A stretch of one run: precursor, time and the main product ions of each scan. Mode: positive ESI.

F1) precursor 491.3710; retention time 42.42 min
m/z	интенсивность
91.0532	145
109.1026	113
157.0875	142
167.1048	124
187.1482	117
209.1499	149
211.0948	115
241.1476	109
249.2218	107
274.8769	110
321.2775	152
339.2662	142
352.1320	107
395.2945	103
395.3220	115
403.3534	202
427.3564	188
431.3554	110
437.3375	138
455.3480	238
473.3592	157
491.3651	999

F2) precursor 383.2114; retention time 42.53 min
m/z	интенсивность
113.9753	105
123.9974	150
141.9709	662
142.0070	158
154.0452	87
155.9865	662
170.0019	999
184.0176	532
198.0338	447
212.0493	746
226.0650	471
238.0631	85
239.0728	92
240.0799	428
253.0862	88
254.0944	285
267.1037	221
268.1112	217
281.1179	124
296.1947	107
310.1607	130
311.1667	102

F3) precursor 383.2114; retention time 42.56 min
m/z	интенсивность
109.9810	97
113.9746	158
123.9948	142
141.9704	413
142.0078	128
154.0452	117
155.9863	783
170.0014	999
171.0062	113
184.0183	530
198.0332	454
212.0489	579
226.0652	653
226.0990	96
240.0801	380
253.0893	228
254.0923	139
267.1012	205
281.1201	200
308.1423	142
310.1549	106
311.1659	163

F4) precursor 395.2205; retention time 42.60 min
m/z	интенсивность
98.9729	76
124.9865	56
127.0058	61
141.0198	74
153.0228	70
155.0344	65
156.9780	145
158.9951	328
167.0363	167
170.9945	377
173.0095	290
181.0507	73
185.0101	281
187.0242	146
199.0243	131
209.0782	139
229.0701	89
255.0883	76
269.1067	62
271.1199	59
313.1654	999
314.1716	68

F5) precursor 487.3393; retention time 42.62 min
m/z	интенсивность
91.0545	73
176.9918	145
189.0881	283
195.0973	47
237.1451	502
239.9834	63
245.1496	76
245.2256	54
246.1537	67
247.1666	98
263.1620	231
281.2475	101
301.2115	109
303.2279	220
321.2404	999
322.2426	72
351.2223	110
353.2752	65
427.2638	86
445.2679	902
469.3704	62
487.3393	884

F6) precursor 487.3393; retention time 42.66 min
m/z	интенсивность
46.0659	119
93.0676	66
176.9929	132
189.0842	67
227.1785	63
245.1510	999
246.1483	67
247.1649	398
248.1705	72
263.1603	500
264.1631	89
265.1755	250
273.1831	68
285.1861	60
303.2245	83
319.2209	64
321.2376	193
365.3006	61
427.2526	63
445.2664	593
469.3811	55
487.3400	572

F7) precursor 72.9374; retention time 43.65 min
m/z	интенсивность
43.0000	93
44.0130	105
44.0501	208
44.0715	15
45.0164	154
45.0342	409
45.0604	9
51.8905	31
55.9348	844
56.0797	16
58.0420	35
72.9373	999

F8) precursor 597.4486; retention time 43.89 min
m/z	интенсивность
43.0549	22
83.0589	26
192.0018	26
193.1599	21
201.1166	17
248.8349	13
263.2367	19
281.2899	13
289.1702	12
294.2172	13
297.2411	19
393.2788	15
403.3883	12
406.1628	30
433.3561	19
449.3738	25
463.3704	31
483.7798	12
502.0678	21
579.4287	31
580.9926	14
597.4488	999

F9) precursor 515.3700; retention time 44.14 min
m/z	интенсивность
46.0659	351
119.0833	169
145.9962	237
151.1454	106
221.1320	77
227.0515	193
247.1657	999
265.1767	811
269.9207	154
273.1814	402
291.1951	210
381.9540	221
429.3578	92
436.7927	78
447.8162	99
447.8875	88
473.2827	152
473.3055	146
482.8155	68
497.4263	91
502.2624	71
515.3685	614

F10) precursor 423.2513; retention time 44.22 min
m/z	интенсивность
155.0361	46
156.9792	162
158.9938	277
170.9945	165
171.9991	40
173.0108	233
181.0508	62
185.0103	59
187.0254	63
195.0672	76
199.0257	103
209.0810	39
213.0413	49
215.0582	47
223.0977	53
229.0733	60
237.1163	113
257.1021	46
271.1185	77
283.1201	60
341.1980	999
342.1999	102

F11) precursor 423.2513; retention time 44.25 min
m/z	интенсивность
112.9906	41
127.0054	43
141.0190	40
155.0352	42
156.9784	118
158.9941	147
170.9953	315
173.0084	248
181.0500	43
185.0102	67
187.0249	82
199.0270	97
209.0827	35
213.0390	70
229.0717	36
237.1120	52
255.0892	38
257.1013	89
269.1001	33
271.1187	44
341.1976	999
342.1999	122

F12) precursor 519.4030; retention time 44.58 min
m/z	интенсивность
57.0337	33
59.0496	98
73.0466	14
105.1089	13
109.1007	25
118.9740	12
147.0628	14
160.1385	12
175.1283	11
175.1429	11
237.1425	30
239.1607	999
240.1647	39
281.0482	19
303.2274	133
304.2303	13
321.2374	30
349.2561	10
519.3987	182

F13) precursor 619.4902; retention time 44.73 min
m/z	интенсивность
129.0524	8
339.2484	109
340.2497	21
512.1464	6
619.4880	999

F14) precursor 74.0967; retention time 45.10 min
m/z	интенсивность
44.0500	136
45.0579	56
46.0657	999
74.0967	255

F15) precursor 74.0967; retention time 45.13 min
m/z	интенсивность
43.0179	14
44.0502	244
45.0571	22
46.0656	999
56.9350	19
57.9507	12
58.0674	15
74.0966	218

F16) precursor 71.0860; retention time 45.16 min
m/z	интенсивность
41.0394	999
41.0735	12
43.0193	290
43.0529	123
43.1245	28
43.2135	47
44.9789	11
53.9391	85

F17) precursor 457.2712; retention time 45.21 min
m/z	интенсивность
46.0674	326
97.0671	764
104.1077	974
173.1364	223
178.9470	136
195.0093	165
202.0413	572
215.1617	461
237.1093	111
252.8715	480
253.2139	126
277.0728	421
305.7491	441
320.8637	563
392.8596	999
394.8459	316
411.8865	588
425.1296	129
429.3732	618
429.4149	120
439.3561	326
457.2694	768

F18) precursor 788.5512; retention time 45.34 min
m/z	интенсивность
101.0585	38
111.0443	42
129.0530	35
184.0706	45
201.1120	149
313.2361	999
314.2398	58
401.2138	170
513.3419	695
514.3403	75
529.2589	116
530.2719	18
531.3495	70
605.1108	29
641.3790	70
642.3865	37
659.4001	40
756.5543	27
770.4020	23
771.5246	81
771.5819	19
788.5529	273

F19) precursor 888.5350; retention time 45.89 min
m/z	интенсивность
226.9471	52
430.9113	56
441.2363	61
442.2978	43
469.3252	83
470.3283	26
470.3588	25
636.5386	36
694.8140	29
753.3156	34
761.4697	81
771.4479	23
820.2756	44
820.4639	30
820.5421	999
821.4413	38
821.5483	222
822.2606	39
822.4781	24
829.4852	23
847.2704	23
878.4536	35

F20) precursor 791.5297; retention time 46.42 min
m/z	интенсивность
86.0967	38
540.4734	26
664.4650	109
665.4678	12
723.5399	999
724.5424	188
791.5298	62

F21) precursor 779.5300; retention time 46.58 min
m/z	интенсивность
45.0346	11
86.0966	25
184.0733	306
185.0755	38
528.4794	20
651.8968	12
652.4653	126
653.4703	11
711.5412	999
712.4507	11
712.5435	220
779.5392	310

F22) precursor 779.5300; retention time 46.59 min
m/z	интенсивность
86.0967	34
184.0732	540
185.0751	34
275.9903	12
511.8131	15
528.4729	41
652.4633	127
653.4719	18
707.6483	17
711.5405	999
712.0337	11
712.5441	175
779.5396	403

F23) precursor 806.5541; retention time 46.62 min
m/z	интенсивность
59.0732	338
60.0802	27
184.0726	999
222.0888	174
310.1757	64
341.1211	86
366.2032	33
425.2170	27
438.2203	30
478.3242	51
537.3419	313
538.3458	49
550.3484	75
606.4123	130
621.4391	181
622.4401	29
649.4259	28
650.4365	166
660.4674	34
661.4680	350
662.4705	37
806.5552	258

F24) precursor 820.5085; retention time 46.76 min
m/z	интенсивность
86.0959	19
146.9819	30
569.4553	25
693.4460	62
694.4365	12
752.5197	999
753.5212	190
820.5070	188

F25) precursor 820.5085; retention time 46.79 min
m/z	интенсивность
86.0958	27
146.9812	29
184.0730	22
569.4524	41
693.4483	65
752.5192	999
753.5246	155
820.5076	211

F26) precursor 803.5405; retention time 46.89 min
m/z	интенсивность
86.0978	16
146.9810	28
184.0737	299
187.1443	16
360.9131	21
495.2416	14
519.2639	174
520.2635	21
620.4713	23
643.4137	17
725.5460	59
726.5615	56
727.5589	19
728.5467	15
744.4646	99
745.4800	16
757.4919	43
758.4788	28
762.9813	18
781.5382	15
793.9584	19
803.5332	999

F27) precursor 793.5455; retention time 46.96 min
m/z	интенсивность
86.0968	25
184.0731	76
185.0765	14
542.4904	25
666.4817	89
725.5557	999
726.5581	187
793.5538	119

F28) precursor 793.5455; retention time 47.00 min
m/z	интенсивность
86.0958	18
184.0718	99
542.4872	33
666.4827	74
667.4851	11
725.5557	999
726.5604	191
781.5469	12
793.5510	151

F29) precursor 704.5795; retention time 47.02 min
m/z	интенсивность
86.0956	10
184.0726	999
185.0767	180
686.5651	13
704.5765	195

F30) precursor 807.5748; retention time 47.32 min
m/z	интенсивность
86.0961	14
124.9993	8
184.0728	770
185.0760	95
807.5742	999

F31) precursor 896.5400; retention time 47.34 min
m/z	интенсивность
146.9826	98
240.1563	11
268.0239	34
314.2721	34
646.4877	22
745.3742	25
769.4635	42
819.4260	19
828.5496	999
828.8987	13
829.3019	13
829.5565	162
829.7726	11
851.5020	10
855.5489	33
863.4993	14
896.5389	239

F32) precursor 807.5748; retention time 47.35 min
m/z	интенсивность
86.0960	18
184.0728	770
185.0765	105
748.4824	20
807.5705	999

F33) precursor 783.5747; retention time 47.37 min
m/z	интенсивность
86.0963	11
184.0731	901
185.0761	109
783.5735	999

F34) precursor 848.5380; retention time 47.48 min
m/z	интенсивность
86.0957	31
146.9816	23
597.4853	24
721.4803	81
780.5512	999
781.5527	193
781.7141	10
848.5402	254

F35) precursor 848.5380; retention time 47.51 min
m/z	интенсивность
86.0966	15
146.9811	23
597.4814	23
721.4778	45
780.5493	999
781.5552	163
848.5369	189

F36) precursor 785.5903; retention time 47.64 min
m/z	интенсивность
86.0966	14
184.0732	872
185.0764	104
785.5897	999

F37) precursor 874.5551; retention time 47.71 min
m/z	интенсивность
86.0970	17
146.9814	12
601.5159	12
623.5013	21
747.4936	51
806.5657	999
807.5688	179
874.5541	249

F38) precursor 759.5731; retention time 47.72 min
m/z	интенсивность
60.0812	14
71.0474	15
86.0959	10
98.9832	30
124.9975	11
184.0728	999
185.0763	103
475.7922	12
548.5322	11
759.5710	841

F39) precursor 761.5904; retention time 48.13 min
m/z	интенсивность
86.0968	16
124.9995	11
184.0727	999
185.0755	156
186.0774	15
761.5875	989

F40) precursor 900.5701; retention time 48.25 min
m/z	интенсивность
86.0959	33
146.9849	15
165.8921	16
649.5156	81
773.5112	41
807.5672	17
832.5803	999
833.5867	218
892.4970	12
900.5681	270

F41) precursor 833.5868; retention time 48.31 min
m/z	интенсивность
86.0948	22
101.0567	17
146.9808	19
184.0689	34
269.2243	7
628.5373	9
649.5186	22
650.5248	24
651.5730	10
674.9567	23
675.1740	13
750.5072	12
773.5253	18
774.5126	108
774.5812	10
775.5096	8
808.5845	33
809.2260	7
809.5223	10
809.5749	13
811.5634	10
833.5856	999

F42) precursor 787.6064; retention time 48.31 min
m/z	интенсивность
86.0965	12
184.0732	810
185.0759	103
787.6046	999

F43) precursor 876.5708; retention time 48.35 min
m/z	интенсивность
146.9793	12
625.5174	32
749.5065	59
808.5828	999
809.5854	186
876.5710	340

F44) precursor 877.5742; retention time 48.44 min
m/z	интенсивность
86.0961	24
146.9803	15
287.9946	11
626.5142	28
742.5716	10
750.5090	34
808.5854	57
809.5849	999
810.5875	100
877.5746	305

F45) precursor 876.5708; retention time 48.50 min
m/z	интенсивность
86.0966	19
146.9818	15
625.5153	32
749.5069	51
808.5807	999
809.5823	142
876.5698	340

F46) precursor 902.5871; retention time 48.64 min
m/z	интенсивность
86.0963	23
146.9817	11
651.5349	19
775.5247	52
834.5974	999
835.6002	161
902.5842	371

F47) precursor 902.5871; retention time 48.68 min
m/z	интенсивность
146.9813	17
651.5317	25
775.5236	59
834.5972	999
835.5997	169
902.5845	366

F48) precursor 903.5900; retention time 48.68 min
m/z	интенсивность
146.9818	15
652.5361	22
776.5272	55
834.5976	32
835.6002	999
836.6033	107
903.5865	393

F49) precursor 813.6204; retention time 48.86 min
m/z	интенсивность
60.0818	11
61.0841	10
71.0748	12
86.0963	45
184.0723	910
185.0767	151
186.0744	15
628.5364	17
748.5559	15
759.5357	16
760.5314	18
781.6184	10
807.5740	13
807.6340	48
808.6327	41
809.5788	14
813.6187	999

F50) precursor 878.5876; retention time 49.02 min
m/z	интенсивность
86.0967	15
146.9818	37
627.5283	17
751.5234	42
810.5972	999
811.6010	146
878.5820	341

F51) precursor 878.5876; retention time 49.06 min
m/z	интенсивность
146.9814	26
627.5312	16
751.5212	58
810.5976	999
811.6013	165
878.5830	360

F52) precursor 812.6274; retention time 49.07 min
m/z	интенсивность
86.0967	20
146.9827	17
184.0730	999
185.0762	133
186.0765	13
629.5389	14
753.5298	38
794.6583	12

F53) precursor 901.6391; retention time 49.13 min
m/z	интенсивность
650.5845	28
774.5732	63
833.6492	999
834.6523	187
901.6351	127

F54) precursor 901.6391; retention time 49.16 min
m/z	интенсивность
86.0956	15
650.5852	27
774.5759	60
775.5739	14
833.6494	999
834.6516	218
901.6356	126

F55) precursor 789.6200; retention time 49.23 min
m/z	интенсивность
61.0854	20
86.0973	19
184.0056	16
184.0727	966
185.0754	175
200.9486	12
237.0775	17
311.9241	10
608.8885	13
789.6187	999

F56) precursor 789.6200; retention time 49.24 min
m/z	интенсивность
86.0955	20
104.1074	10
184.0727	869
185.0765	118
226.9527	10
297.0857	10
382.9150	11
604.5160	12
784.5546	9
789.6177	999

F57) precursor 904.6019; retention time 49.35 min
m/z	интенсивность
46.0661	19
777.5413	74
778.5413	11
835.6587	12
836.6131	999
837.6122	174
888.5198	12
904.5971	426

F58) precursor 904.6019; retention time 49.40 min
m/z	интенсивность
46.0642	26
81.0687	14
86.0966	34
100.1099	12
146.9815	24
310.2291	12
516.8140	15
562.4144	10
567.2751	14
631.5524	16
653.5390	16
682.8626	26
766.9454	14
777.5367	64
778.5307	13
835.6443	15
836.6129	999
837.4169	16
837.6176	168
846.6008	19
880.6314	13
904.5987	446

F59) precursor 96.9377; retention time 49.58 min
m/z	интенсивность
54.9379	999
55.0535	609
55.9454	391
67.0545	327

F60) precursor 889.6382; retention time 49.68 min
m/z	интенсивность
554.2697	13
638.5833	15
762.5775	55
763.5714	10
821.6488	999
822.6522	190
889.6346	144

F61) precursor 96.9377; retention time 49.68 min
m/z	интенсивность
55.9457	999
55.9717	37
67.0551	249
68.9820	395

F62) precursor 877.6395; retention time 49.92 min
m/z	интенсивность
626.5842	14
750.5750	74
809.6495	999
810.6512	213
877.6341	114

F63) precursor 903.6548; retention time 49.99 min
m/z	интенсивность
86.0957	14
652.6031	11
776.5924	54
835.6655	999
836.6686	200
903.6516	134

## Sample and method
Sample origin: Homo sapiens
Mass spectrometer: 6545 Q-TOF LC/MS
Title: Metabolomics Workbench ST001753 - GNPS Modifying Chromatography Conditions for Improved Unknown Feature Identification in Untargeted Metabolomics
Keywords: GNPS
